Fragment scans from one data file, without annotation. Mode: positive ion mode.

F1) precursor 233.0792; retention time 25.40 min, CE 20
[58.993   4, 60.055   2, 61.067   2, 82.925   2, 83.066   4, 99.014   2, 110.995   4, 145.982   4, 153.029   4, 163.028   12, 174.128   4, 178.229   11, 189.044   11, 194.912   4, 207.054   8, 209.979   7, 215.090   4, 230.071   4, 233.079   100]

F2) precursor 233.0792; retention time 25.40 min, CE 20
[77.881   2, 84.960   6, 119.002   4, 153.029   6, 154.874   4, 155.963   4, 161.024   3, 163.028   14, 175.131   4, 176.901   4, 187.883   6, 189.044   7, 194.912   8, 207.055   7, 209.979   4, 210.899   10, 212.922   4, 215.089   5, 233.079   100]

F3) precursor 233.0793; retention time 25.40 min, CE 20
[70.060   3, 84.960   7, 119.002   5, 126.036   4, 139.988   4, 163.028   11, 171.943   4, 175.131   4, 178.230   7, 187.882   2, 189.044   7, 194.912   6, 207.055   5, 210.899   17, 215.090   5, 215.104   4, 216.835   4, 224.922   5, 233.079   100]

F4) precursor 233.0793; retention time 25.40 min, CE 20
[73.991   3, 79.942   3, 84.960   4, 89.009   3, 96.922   5, 105.097   3, 117.065   3, 145.018   5, 153.029   4, 163.028   8, 189.043   5, 194.911   7, 207.055   10, 209.979   5, 233.079   100]

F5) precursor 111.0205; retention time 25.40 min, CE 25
[78.999   11, 88.005   100, 91.006   6, 95.012   5, 97.010   14, 98.962   5, 100.011   29, 111.021   32]

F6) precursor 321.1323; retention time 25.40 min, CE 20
[134.886   5, 151.097   15, 183.016   6, 223.214   11, 258.845   27, 275.323   10, 275.854   13, 276.856   40, 277.096   15, 281.052   22, 290.280   9, 299.063   100, 299.874   14, 309.077   9, 313.037   9]

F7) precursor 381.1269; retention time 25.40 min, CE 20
[69.891   4, 73.088   4, 77.970   4, 90.976   4, 100.875   4, 119.090   4, 143.962   4, 173.079   100, 175.002   5, 179.830   3, 184.889   6, 206.187   5, 228.999   27, 230.994   9, 232.991   4, 244.972   13, 246.981   4, 276.080   4, 322.350   4, 324.216   4]

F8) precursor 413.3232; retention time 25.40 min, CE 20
[67.048   1, 71.887   1, 88.919   1, 100.924   1, 125.836   1, 134.858   1, 142.112   1, 195.143   1, 213.053   1, 221.821   1, 222.212   1, 250.167   1, 292.253   1, 305.287   1, 308.345   1, 313.823   1, 314.320   1, 372.166   2, 413.324   100]

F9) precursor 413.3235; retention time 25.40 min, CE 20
[59.985   1, 88.903   2, 113.840   2, 138.184   1, 177.024   1, 177.919   2, 178.227   6, 217.984   2, 306.105   2, 345.971   2, 362.946   1, 413.324   100]

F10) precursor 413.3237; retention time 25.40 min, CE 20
[88.009   1, 98.006   1, 99.100   1, 131.095   1, 136.993   1, 239.051   2, 268.797   2, 297.366   1, 302.256   2, 305.108   2, 330.663   2, 413.324   100]

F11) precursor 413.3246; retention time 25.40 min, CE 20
[65.948   1, 72.086   1, 203.858   1, 259.224   2, 289.733   1, 330.300   1, 364.942   1, 413.324   100]

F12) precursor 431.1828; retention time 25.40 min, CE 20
[81.928   1, 89.869   2, 92.023   2, 105.069   1, 133.904   2, 138.951   2, 220.950   2, 226.951   3, 233.753   2, 295.289   1, 334.866   2, 367.241   2, 393.006   1, 414.333   2, 431.183   100]

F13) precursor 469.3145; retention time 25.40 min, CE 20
[54.966   1, 80.948   3, 90.977   1, 96.008   2, 108.128   1, 114.057   2, 120.922   2, 131.869   2, 134.057   2, 135.924   2, 164.144   2, 216.992   3, 292.285   2, 303.950   2, 303.968   2, 316.298   2, 320.665   3, 412.137   2, 440.846   3, 457.461   2, 464.833   2, 469.314   100]

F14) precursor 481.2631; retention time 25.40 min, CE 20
[128.062   4, 163.047   4, 220.122   4, 261.229   5, 306.934   4, 309.243   5, 379.862   5, 409.415   5, 437.510   4, 473.745   5, 481.264   100]

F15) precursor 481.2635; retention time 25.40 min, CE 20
[69.948   2, 122.117   3, 146.817   3, 147.044   3, 178.229   10, 269.045   4, 309.757   3, 327.023   4, 366.296   3, 481.263   100]

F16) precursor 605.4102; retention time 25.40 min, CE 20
[61.902   6, 65.945   5, 110.035   3, 113.020   3, 122.090   3, 209.216   3, 240.799   5, 347.190   5, 405.301   5, 421.792   5, 501.133   6, 538.624   6, 554.351   5, 605.404   100]

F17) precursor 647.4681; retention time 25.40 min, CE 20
[99.995   3, 130.927   5, 147.016   4, 152.976   5, 222.270   3, 244.147   4, 320.019   5, 366.823   5, 371.187   5, 386.328   5, 482.102   5, 482.573   4, 589.597   5, 629.232   4, 647.473   100]

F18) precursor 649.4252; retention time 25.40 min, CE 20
[82.945   4, 89.060   7, 133.086   7, 169.943   6, 240.830   6, 326.832   6, 442.850   5, 509.273   6, 521.930   6, 563.075   7, 586.584   6, 598.322   6, 649.429   100]

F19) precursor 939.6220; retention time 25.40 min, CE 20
[87.039   2, 89.055   1, 133.081   1, 177.107   1, 216.977   1, 283.015   1, 283.259   1, 284.262   1, 285.265   1, 939.621   100]

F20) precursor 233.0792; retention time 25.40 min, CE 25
[52.996   3, 56.965   13, 84.960   22, 100.991   6, 102.970   6, 104.955   4, 119.002   17, 145.018   10, 163.028   35, 164.997   5, 175.131   6, 176.901   6, 180.887   4, 187.776   4, 189.044   14, 194.912   19, 195.910   5, 203.012   6, 207.054   15, 207.798   4, 212.922   7, 215.823   4, 224.923   6, 233.080   100]

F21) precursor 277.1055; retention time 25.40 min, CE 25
[51.003   4, 57.070   5, 114.886   4, 119.002   5, 126.916   2, 135.926   4, 137.012   4, 140.083   3, 145.017   11, 153.937   6, 163.028   36, 178.225   8, 186.044   7, 189.044   48, 207.055   46, 210.063   2, 231.055   6, 233.070   100, 235.852   4, 243.262   4, 251.081   18, 253.864   14, 253.883   4, 253.898   4, 259.116   7, 271.893   5, 277.108   81]

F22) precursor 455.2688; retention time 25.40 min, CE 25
[90.977   12, 116.923   2, 185.012   3, 203.023   12, 221.034   3, 238.906   3, 239.906   3, 250.902   3, 251.900   8, 260.890   2, 269.909   3, 274.916   3, 297.138   27, 304.915   2, 315.148   100, 333.159   33, 338.165   16, 340.680   2, 344.801   3, 356.175   3, 359.176   2, 445.766   2, 455.269   15]

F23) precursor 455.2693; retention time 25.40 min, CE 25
[66.995   2, 67.082   4, 80.948   3, 89.040   4, 90.977   11, 163.051   3, 185.012   9, 203.023   27, 214.071   5, 221.034   10, 226.040   6, 250.903   4, 251.899   9, 280.182   4, 297.137   19, 306.896   5, 315.148   100, 333.159   41, 338.164   12, 343.144   4, 344.798   4, 390.802   5, 455.269   90]

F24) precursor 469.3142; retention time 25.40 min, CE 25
[77.105   5, 80.948   11, 90.977   8, 91.919   4, 136.048   7, 192.773   3, 193.875   5, 199.980   4, 205.083   3, 229.867   5, 233.218   5, 261.792   3, 267.964   4, 268.000   5, 328.263   5, 332.820   7, 368.375   5, 380.662   6, 384.971   5, 437.484   5, 469.314   100]

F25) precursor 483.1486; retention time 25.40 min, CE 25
[307.053   2, 307.116   100, 403.078   3, 483.149   2]

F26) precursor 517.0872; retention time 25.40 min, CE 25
[65.915   3, 81.061   2, 113.877   4, 119.905   2, 128.858   3, 144.998   3, 145.113   2, 172.792   2, 208.188   3, 216.244   3, 229.001   21, 269.069   8, 287.007   4, 295.049   4, 297.065   5, 323.043   5, 339.038   27, 339.356   4, 341.054   100, 357.049   4, 360.893   4, 375.370   4, 418.694   4, 446.397   3, 485.258   4]

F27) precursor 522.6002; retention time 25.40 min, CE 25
[72.030   2, 169.084   2, 180.107   2, 198.132   2, 259.707   2, 304.800   2, 320.888   2, 359.090   2, 361.283   2, 374.105   2, 375.891   2, 519.087   2, 522.599   100]

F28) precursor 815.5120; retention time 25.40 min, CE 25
[815.512   100]

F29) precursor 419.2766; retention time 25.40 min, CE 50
[52.999   5, 55.054   2, 57.069   15, 67.054   2, 68.023   7, 71.010   2, 71.085   9, 81.069   3, 83.010   48, 85.101   1, 93.069   1, 95.085   3, 111.041   5, 112.049   25, 127.036   8, 142.060   5, 149.023   32, 155.068   32, 171.062   35, 199.094   7, 251.047   5, 293.136   41, 294.139   3, 333.167   28, 334.171   2, 347.183   3, 402.964   1, 419.277   100]

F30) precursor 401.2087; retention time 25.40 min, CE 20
[68.897   2, 74.024   1, 95.992   2, 163.891   2, 247.760   3, 276.735   3, 299.247   2, 321.252   2, 336.661   1, 353.180   3, 379.007   2, 401.207   100]

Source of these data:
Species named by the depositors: Homo sapiens
Project: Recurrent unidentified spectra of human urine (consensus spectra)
